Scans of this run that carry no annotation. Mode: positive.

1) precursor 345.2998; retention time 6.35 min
55.055	10.6
57.034	3.3
57.071	100.0
67.055	24.6
69.070	19.5
71.086	73.5
81.070	31.7
83.086	24.4
84.081	3.3
85.102	42.0
89.060	3.5
95.086	61.7
97.102	15.1
107.086	4.8
109.102	22.1
111.081	3.2
111.117	3.0
121.101	4.2
123.117	10.4
133.101	4.8
194.161	3.1
226.217	4.2
232.751	3.3

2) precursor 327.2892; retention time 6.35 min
55.055	10.6
57.034	28.2
57.071	100.0
67.055	14.7
69.070	15.1
71.086	72.0
75.026	5.1
81.070	23.7
83.086	18.8
85.102	47.4
89.060	10.0
93.037	5.8
93.070	4.2
95.086	34.9
97.102	12.5
107.086	4.1
109.101	18.4
111.117	4.6
119.085	4.0
121.101	4.8
123.117	6.5
327.290	6.3

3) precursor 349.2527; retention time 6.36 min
55.055	17.1
67.055	21.6
69.070	23.2
79.055	23.6
81.070	45.7
91.055	24.8
93.070	69.9
95.049	32.3
95.086	54.6
97.065	14.4
105.070	65.8
107.086	66.4
109.101	51.9
119.086	91.4
121.101	100.0
123.117	14.9
131.086	55.9
133.101	63.3
135.117	25.5
143.086	36.5
145.101	73.2
147.117	24.8
157.101	52.6
159.117	34.2
161.096	23.3
161.132	17.4
169.101	22.2
171.117	31.7
173.132	26.3
183.117	24.0
185.132	21.4
187.148	18.9
195.117	17.7
197.133	21.4
209.132	19.0
349.252	29.2

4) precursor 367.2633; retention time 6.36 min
55.055	20.2
67.055	24.0
69.070	25.3
79.055	21.4
81.070	51.0
91.055	27.1
93.070	79.6
95.049	31.6
95.086	57.6
97.065	18.7
105.070	58.8
107.086	63.4
109.065	16.8
109.101	47.4
117.070	14.8
119.086	100.0
121.101	58.7
131.086	56.8
133.101	74.6
135.081	16.6
135.117	19.7
143.086	36.8
145.101	77.4
147.080	14.7
147.117	30.0
157.101	57.4
159.117	43.2
161.096	42.5
169.101	22.8
171.117	37.2
173.132	32.7
183.117	26.5
185.132	20.3
195.117	18.9
197.133	22.7
209.132	14.7

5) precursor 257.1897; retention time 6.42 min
69.070	8.5
81.070	11.0
93.070	10.2
95.086	19.8
105.070	9.5
107.086	18.0
109.101	14.1
115.964	13.5
119.086	15.8
121.101	100.0
133.101	11.1
135.080	19.3
135.117	7.2
143.085	12.9
145.101	12.5
147.116	6.2
149.096	7.5
157.101	15.2
159.117	14.8
163.148	10.3
169.101	8.2
171.117	7.3
173.132	21.6
183.116	9.2
187.148	8.9
197.132	7.6
199.148	41.6
200.151	6.2
201.127	6.5
201.163	9.9
210.883	7.5
213.164	10.3
215.179	12.1
233.899	18.1
239.179	10.7
257.189	51.0

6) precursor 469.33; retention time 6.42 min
55.055	14.1
57.070	19.7
67.055	11.5
69.070	14.8
71.086	6.1
81.070	17.1
83.086	35.4
93.070	12.6
95.086	29.8
105.070	12.2
107.085	22.6
109.101	16.6
111.080	11.5
119.086	21.7
121.101	25.0
123.117	11.2
133.101	18.2
135.117	12.0
145.101	11.3
147.116	15.8
161.095	10.6
161.132	18.0
163.075	15.1
163.111	7.1
163.147	20.1
173.132	11.8
177.164	18.3
187.148	29.2
189.164	20.1
205.158	100.0
217.120	21.6
233.153	11.0
285.182	9.8
365.245	6.6
383.253	10.0
469.328	6.5

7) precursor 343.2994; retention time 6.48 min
67.055	19.1
69.070	26.3
81.070	66.2
83.086	15.6
85.065	11.4
93.070	26.9
95.086	100.0
97.101	13.3
107.086	50.3
109.101	80.6
113.096	16.8
119.086	23.2
121.101	57.1
123.117	55.3
133.101	36.7
135.117	50.1
137.132	26.1
145.101	15.4
147.117	29.0
149.133	32.6
159.117	20.5
161.132	28.3
163.148	52.2
173.133	17.3
175.148	23.8
177.128	23.9
177.164	16.2
187.148	19.9
189.163	36.8
191.179	11.0
201.164	14.9
203.179	15.9
215.179	14.6
240.232	39.4
325.288	15.0
343.298	12.6

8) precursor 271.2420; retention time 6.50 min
67.055	7.9
69.070	7.9
81.070	17.3
83.086	3.2
93.070	6.7
95.086	42.6
105.070	9.9
107.086	21.3
109.101	100.0
110.105	4.7
119.086	11.9
121.101	21.1
123.117	10.9
133.101	9.4
135.117	9.2
137.133	3.1
145.101	4.8
147.117	14.0
149.132	26.9
159.117	7.4
161.132	19.9
163.148	61.3
164.151	5.3
173.132	9.3
175.148	29.5
177.164	10.5
187.148	5.1
189.164	11.3
201.164	12.9
215.179	22.0
229.195	3.4
271.242	80.8

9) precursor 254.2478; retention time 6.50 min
55.055	27.4
57.071	53.3
67.055	13.5
69.070	81.9
71.086	29.0
72.081	9.2
79.055	5.9
81.070	36.9
83.086	100.0
85.102	12.7
86.060	15.8
93.070	15.9
95.086	34.5
97.065	22.9
97.102	72.4
100.076	27.1
107.086	20.3
109.101	20.3
111.081	20.4
111.117	23.0
114.092	25.1
121.101	26.8
123.117	13.5
125.096	13.6
125.133	5.5
128.107	14.3
135.117	31.8
137.133	6.8
139.112	9.5
142.122	5.1
149.132	21.2
153.127	5.2
163.148	13.6
219.211	21.9
237.221	12.0
254.248	14.2

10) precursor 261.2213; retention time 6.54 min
55.055	12.6
57.071	8.3
63.928	8.4
67.055	49.5
69.070	20.0
79.055	50.4
81.070	77.9
83.086	14.8
85.065	7.4
91.055	21.2
93.070	100.0
95.086	64.3
99.081	11.1
105.070	21.3
107.086	86.0
109.101	34.0
117.070	6.9
119.086	24.1
121.101	89.2
123.117	11.8
131.086	24.8
133.101	25.1
135.117	77.8
136.120	7.0
145.101	28.8
147.117	23.7
149.132	64.3
159.117	21.3
161.132	26.9
163.148	49.2
173.132	21.5
175.148	10.9
177.164	14.0
187.148	16.1
243.211	56.3
261.221	63.0

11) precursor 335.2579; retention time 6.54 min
55.055	11.9
57.034	31.9
57.070	5.9
67.055	63.6
69.070	18.9
79.055	26.9
81.070	100.0
83.086	13.7
91.055	12.9
93.070	51.5
95.086	95.6
97.101	6.5
105.070	14.5
107.086	36.5
109.101	54.3
119.086	17.7
121.101	40.9
123.117	22.1
131.085	12.6
133.101	16.9
135.117	44.4
137.132	6.7
145.101	15.1
147.117	21.4
149.133	33.3
159.117	11.5
161.132	15.2
163.148	12.7
173.133	14.6
174.990	6.7
175.148	7.6
187.148	9.6
189.006	10.7
243.210	12.0
261.221	24.1
335.258	17.5

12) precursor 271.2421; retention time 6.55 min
57.070	3.9
63.983	3.3
63.987	12.3
67.055	9.9
69.070	9.0
79.055	3.5
81.070	19.6
83.086	5.6
91.054	3.4
93.070	8.8
95.086	45.6
105.070	10.5
107.086	23.6
109.101	100.0
110.105	5.1
119.086	13.5
121.101	23.3
123.117	12.4
133.101	10.5
135.117	12.1
145.101	6.2
147.117	17.6
149.132	30.1
159.117	7.9
161.132	25.1
163.148	64.0
164.151	5.7
173.132	9.3
175.148	32.1
177.164	10.0
187.148	6.0
189.164	12.5
201.163	14.1
203.179	4.3
215.180	23.4
271.242	81.8

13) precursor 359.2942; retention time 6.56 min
57.071	22.0
60.045	17.3
67.055	14.7
69.070	17.6
71.086	17.0
81.070	31.6
83.086	21.8
85.065	22.7
85.102	10.0
93.070	15.4
95.086	75.0
97.101	11.4
107.086	36.2
109.101	100.0
119.086	21.9
121.101	44.8
123.117	17.9
127.112	36.5
133.101	33.2
135.117	24.4
137.096	10.5
137.133	11.0
145.101	10.8
147.117	23.5
149.132	15.0
159.117	15.2
161.133	18.2
163.148	13.0
173.132	22.2
177.163	12.1
187.148	15.5
189.164	22.3
203.180	18.7
213.164	12.3
229.195	22.2
231.174	14.1

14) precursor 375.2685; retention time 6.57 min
55.055	20.7
67.055	24.5
69.070	54.1
79.055	28.6
81.070	74.7
91.055	27.4
93.070	89.2
95.050	34.7
95.086	59.2
105.070	93.9
107.086	62.8
109.065	16.1
109.101	42.4
119.086	100.0
121.065	22.8
121.101	91.8
131.086	52.7
133.101	56.3
135.117	22.7
143.086	34.3
145.101	83.7
147.117	27.7
157.101	65.1
159.117	46.9
169.101	23.8
171.117	27.3
173.132	24.3
183.117	19.9
185.132	16.4
197.132	22.6
209.133	21.8
211.148	17.0
223.148	15.0
249.164	24.5
250.171	19.9
251.179	15.7

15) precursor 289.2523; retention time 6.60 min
67.055	4.9
69.070	4.4
81.070	11.5
93.070	5.1
95.086	8.3
107.086	12.4
109.101	11.2
121.101	6.5
123.117	15.7
135.117	5.2
149.132	28.8
161.132	3.1
163.148	100.0
164.151	7.2
175.148	3.7
289.252	5.3

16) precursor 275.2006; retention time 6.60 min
55.055	23.6
67.055	26.9
69.071	20.0
79.055	24.6
81.070	36.8
83.086	21.4
91.055	41.6
93.070	40.6
95.086	32.0
97.065	12.4
97.102	9.9
105.070	74.9
107.086	42.2
109.101	22.2
117.070	13.2
119.086	78.1
121.101	30.9
131.086	30.0
133.101	100.0
135.080	15.2
135.117	17.3
137.096	13.2
145.101	47.9
147.117	55.5
149.096	48.9
151.112	15.3
159.117	29.0
161.132	18.5
163.112	27.0
171.117	9.5
173.133	15.3
197.132	9.3
229.195	9.8
239.180	22.9
257.190	19.7
275.200	99.2

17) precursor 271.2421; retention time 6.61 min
55.055	5.1
57.071	6.9
67.055	9.4
69.070	22.6
71.086	5.0
81.070	25.6
83.086	12.0
93.070	10.0
95.086	41.2
97.101	8.2
105.070	14.1
107.086	24.4
109.102	59.3
111.117	6.0
119.086	17.6
121.101	26.6
123.117	22.9
131.086	5.3
133.101	18.5
135.117	17.1
137.133	5.0
145.101	10.8
147.117	22.0
149.133	36.3
159.117	11.0
161.132	38.5
163.148	35.8
173.132	12.5
175.148	34.2
177.164	9.1
187.148	18.0
189.164	17.7
201.164	27.0
215.179	31.1
229.195	6.5
271.242	100.0

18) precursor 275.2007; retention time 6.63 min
55.055	27.2
64.040	14.0
67.055	40.1
69.071	25.3
79.055	34.3
81.070	55.9
83.086	25.4
91.055	43.3
93.070	63.8
95.086	49.5
97.065	14.0
105.070	80.6
107.086	56.8
109.101	29.8
117.070	17.2
119.086	83.9
120.089	14.3
121.101	47.7
131.086	29.7
133.101	100.0
134.105	22.2
135.080	16.4
135.117	36.3
145.101	43.3
147.117	56.4
149.096	49.4
149.133	13.8
150.099	13.3
151.112	14.0
159.117	26.9
161.133	19.2
163.112	25.4
173.133	17.0
239.180	17.0
257.190	14.0
275.200	73.8

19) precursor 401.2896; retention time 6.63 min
53.039	4.3
55.055	8.1
57.071	100.0
63.997	13.3
67.055	23.4
69.034	47.4
69.070	22.5
71.050	5.3
71.086	84.0
81.034	45.7
81.070	44.6
83.086	31.2
85.029	30.7
85.102	52.3
93.070	3.4
95.050	3.0
95.086	60.8
97.029	34.4
97.102	18.5
99.044	11.2
109.029	26.6
109.101	34.5
111.117	3.3
121.101	3.3
123.117	9.6
127.039	22.3
137.133	3.3
283.262	15.0
311.294	18.7
312.297	5.1

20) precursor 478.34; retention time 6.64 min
477.334	100.0
478.337	89.3

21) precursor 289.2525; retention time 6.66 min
57.071	3.8
67.055	7.0
69.070	6.9
79.055	3.3
81.070	17.0
83.086	4.7
93.070	11.4
95.086	18.2
105.070	5.5
107.086	17.9
109.101	19.0
119.086	4.9
121.101	10.4
123.117	17.5
133.102	5.5
135.117	9.0
145.101	3.8
147.117	5.4
149.132	35.7
159.117	4.0
161.132	6.3
163.148	100.0
164.151	6.2
173.133	4.2
175.148	6.2
187.148	3.3
237.893	3.8
271.241	6.2
289.252	8.4

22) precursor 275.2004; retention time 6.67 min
55.055	27.2
67.055	28.8
69.071	26.9
79.055	25.0
81.070	41.7
83.086	27.9
91.055	43.0
93.070	43.7
95.086	36.8
97.065	13.3
97.101	11.7
105.070	65.5
107.086	41.5
109.102	22.0
117.070	14.2
119.086	79.2
121.101	33.8
131.085	33.0
133.101	100.0
135.081	13.3
135.117	13.8
145.101	45.7
147.117	57.1
149.096	30.8
151.112	10.8
157.101	8.4
159.117	28.1
161.133	20.5
163.112	25.6
171.117	8.9
173.132	15.7
197.132	9.3
229.195	8.2
239.179	19.0
257.190	22.9
275.200	97.7

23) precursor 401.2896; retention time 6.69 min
55.018	7.4
55.055	8.1
57.034	5.3
57.071	100.0
64.042	6.6
64.046	8.8
67.055	15.9
69.034	12.2
69.070	20.8
71.050	10.2
71.086	74.8
73.029	9.2
81.034	14.7
81.070	37.2
83.086	28.3
85.029	7.7
85.102	50.0
95.086	55.9
97.029	95.7
97.101	17.0
99.044	64.5
109.029	20.5
109.101	27.0
123.117	11.3
127.039	28.9
145.050	3.4
283.263	12.1
311.293	8.5

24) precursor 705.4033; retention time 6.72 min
347.095	5.5
543.350	95.7
544.354	13.2
705.403	100.0

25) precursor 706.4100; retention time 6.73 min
347.095	6.4
543.350	100.0
544.354	52.1
545.357	5.1
706.406	69.7

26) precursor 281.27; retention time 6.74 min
55.055	32.6
57.071	30.8
67.055	50.5
69.071	75.7
71.086	18.6
79.055	10.6
81.070	91.6
83.086	67.8
91.055	10.8
93.070	21.4
95.086	100.0
96.089	11.7
97.065	15.4
97.102	48.9
100.076	17.3
105.070	12.6
107.086	23.3
109.102	67.6
111.081	13.2
111.117	12.8
114.092	17.4
119.086	18.2
121.101	21.8
123.117	31.8
128.107	10.8
133.101	26.7
135.117	20.7
137.133	13.7
147.117	21.0
149.133	15.0
161.133	16.6
163.148	13.5
175.148	13.5
245.226	25.6
246.230	9.9
263.237	21.1

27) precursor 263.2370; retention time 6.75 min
55.055	8.1
57.071	17.1
64.002	8.3
67.055	63.0
69.070	17.3
71.086	8.4
79.055	11.6
81.070	95.8
83.086	17.2
85.065	6.5
91.055	8.8
93.070	18.4
95.086	100.0
97.065	7.2
97.102	10.2
99.081	10.0
105.070	9.8
107.086	14.8
109.101	61.2
111.081	5.6
113.096	6.2
119.086	13.4
121.101	21.5
123.117	28.3
133.101	18.3
135.117	13.0
137.132	12.6
147.117	13.5
149.133	12.3
151.148	6.7
161.133	11.4
163.148	8.5
175.148	10.4
189.163	4.6
245.226	19.7
263.237	26.8

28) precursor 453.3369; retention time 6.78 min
69.070	3.8
81.070	3.7
95.086	5.5
107.086	8.7
109.102	3.8
119.086	5.8
121.101	7.0
133.101	4.3
135.080	3.2
135.117	4.0
145.101	5.5
147.117	4.5
149.096	4.6
161.132	5.1
163.075	11.9
163.112	41.4
163.148	18.0
177.164	6.0
187.148	12.6
205.159	77.9
206.162	7.7
215.143	4.0
233.154	100.0
234.157	9.8
251.164	5.9
453.338	3.3

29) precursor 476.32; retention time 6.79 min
81.070	0.6
95.086	0.7
107.086	0.9
109.101	0.8
476.321	100.0

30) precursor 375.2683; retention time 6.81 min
55.055	15.8
67.055	22.1
69.071	27.8
79.055	29.6
81.070	69.3
91.055	28.0
93.070	88.5
95.050	41.3
95.086	60.4
97.065	15.4
105.070	84.9
107.086	66.5
109.065	14.9
109.102	35.6
117.070	16.3
119.086	100.0
121.065	23.4
121.101	98.7
131.086	54.1
133.101	61.8
135.117	22.5
142.078	14.5
143.086	31.3
145.101	87.1
147.117	28.7
157.101	55.1
159.117	42.7
169.101	20.5
171.117	26.0
173.133	25.6
183.117	20.9
185.133	12.9
187.149	13.0
195.116	15.4
197.133	18.8
209.132	14.0

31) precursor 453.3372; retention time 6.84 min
64.082	16.3
69.070	12.6
81.070	15.8
83.086	9.1
93.070	10.3
95.086	20.5
107.086	17.8
109.101	16.5
119.086	14.2
121.101	17.5
123.117	10.0
133.101	15.9
135.117	12.0
145.101	10.7
147.116	13.2
149.095	9.5
149.132	7.8
159.116	10.1
161.132	13.2
163.075	13.4
163.112	45.0
163.148	23.2
173.133	8.9
175.148	8.4
177.163	8.0
187.148	20.4
189.163	9.4
201.164	10.7
205.158	83.7
206.162	9.1
215.142	9.4
217.159	12.6
233.153	100.0
234.157	9.4
251.162	9.2
435.324	7.6

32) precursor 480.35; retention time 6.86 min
64.241	3.6
95.086	1.3
480.353	100.0

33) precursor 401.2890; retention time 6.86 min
53.039	7.7
55.019	20.3
55.055	7.2
57.034	3.1
57.071	100.0
64.078	9.9
64.082	12.3
67.055	18.0
69.034	35.0
69.070	19.6
71.050	15.0
71.086	81.9
73.029	10.0
81.034	44.9
81.070	38.3
83.086	33.1
85.029	10.3
85.102	51.1
93.070	3.1
95.086	70.6
97.029	86.0
97.102	14.1
99.044	93.4
107.086	9.6
109.029	45.7
109.101	38.5
121.101	8.2
123.117	13.4
127.039	64.1
135.116	5.3
147.117	5.5
149.132	3.1
151.112	3.5
283.263	33.4
311.293	19.4
312.297	7.0

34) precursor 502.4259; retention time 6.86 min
55.055	8.2
57.071	11.0
67.055	13.2
69.070	30.6
71.086	9.1
81.070	30.3
83.086	28.8
89.060	37.3
93.070	23.1
95.086	44.7
97.102	14.0
105.070	13.0
107.086	34.7
109.102	51.0
111.081	11.3
119.086	31.1
121.065	11.1
121.101	41.5
123.117	29.3
125.097	7.4
133.101	26.1
135.117	25.5
137.132	10.6
147.117	32.7
149.132	100.0
151.112	7.7
159.117	26.5
161.132	14.9
163.148	8.1
173.133	9.9
177.163	8.7
189.164	11.6
199.149	8.4
201.164	31.5
233.190	14.1
243.174	8.0

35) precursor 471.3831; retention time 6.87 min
55.055	9.9
57.071	7.6
69.070	19.7
81.070	27.5
83.086	13.7
93.070	13.6
95.086	34.9
97.101	15.6
105.070	9.8
107.086	29.8
109.065	7.5
109.101	31.5
111.044	29.2
119.086	17.9
121.065	7.7
121.101	46.6
123.117	18.8
133.101	22.6
135.081	10.5
135.117	30.6
137.060	17.9
139.075	7.3
145.101	30.5
147.117	22.7
149.096	7.4
149.132	19.9
159.117	14.8
161.132	17.8
163.111	21.0
163.148	10.2
177.164	22.2
187.148	51.2
205.159	27.2
233.153	9.4
251.164	100.0
252.167	11.5

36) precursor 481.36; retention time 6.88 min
57.070	0.7
71.086	0.7
89.060	1.8
481.360	100.0

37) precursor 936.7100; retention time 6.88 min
479.349	100.0
480.352	44.4
481.361	10.9

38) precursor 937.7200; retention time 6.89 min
479.349	66.7
480.352	46.7
481.364	100.0
482.368	15.2

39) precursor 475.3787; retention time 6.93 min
69.071	6.4
81.071	15.8
83.086	6.5
93.070	17.1
95.086	35.0
97.102	5.9
105.070	7.3
107.086	32.7
109.102	20.4
111.081	5.9
119.086	10.8
121.102	27.8
123.117	17.5
133.102	15.6
135.117	16.0
137.133	10.6
145.102	8.4
147.117	15.6
149.133	100.0
150.137	6.0
159.117	12.0
161.133	15.9
163.112	5.7
163.148	5.2
173.133	8.1
175.149	6.8
177.164	16.2
187.149	9.1
199.149	4.7
201.164	37.3
205.159	13.9
215.180	7.0
223.170	22.9
261.185	5.2
281.227	7.0
439.359	6.6

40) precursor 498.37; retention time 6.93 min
64.082	3.3
64.085	1.1
273.183	11.0
274.186	3.1
498.365	100.0

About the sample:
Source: Euphorbiaceae
Acquired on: Q-Exactive Plus
Preparation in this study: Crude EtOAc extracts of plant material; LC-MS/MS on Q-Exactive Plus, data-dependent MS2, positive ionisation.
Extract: ethyl acetate
Method: Q-Exactive Plus, ddMS2, positive mode
Setting: New Caledonia
Material: plant crude extract
Data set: New Caledonian Euphorbiaceae part2
Accession: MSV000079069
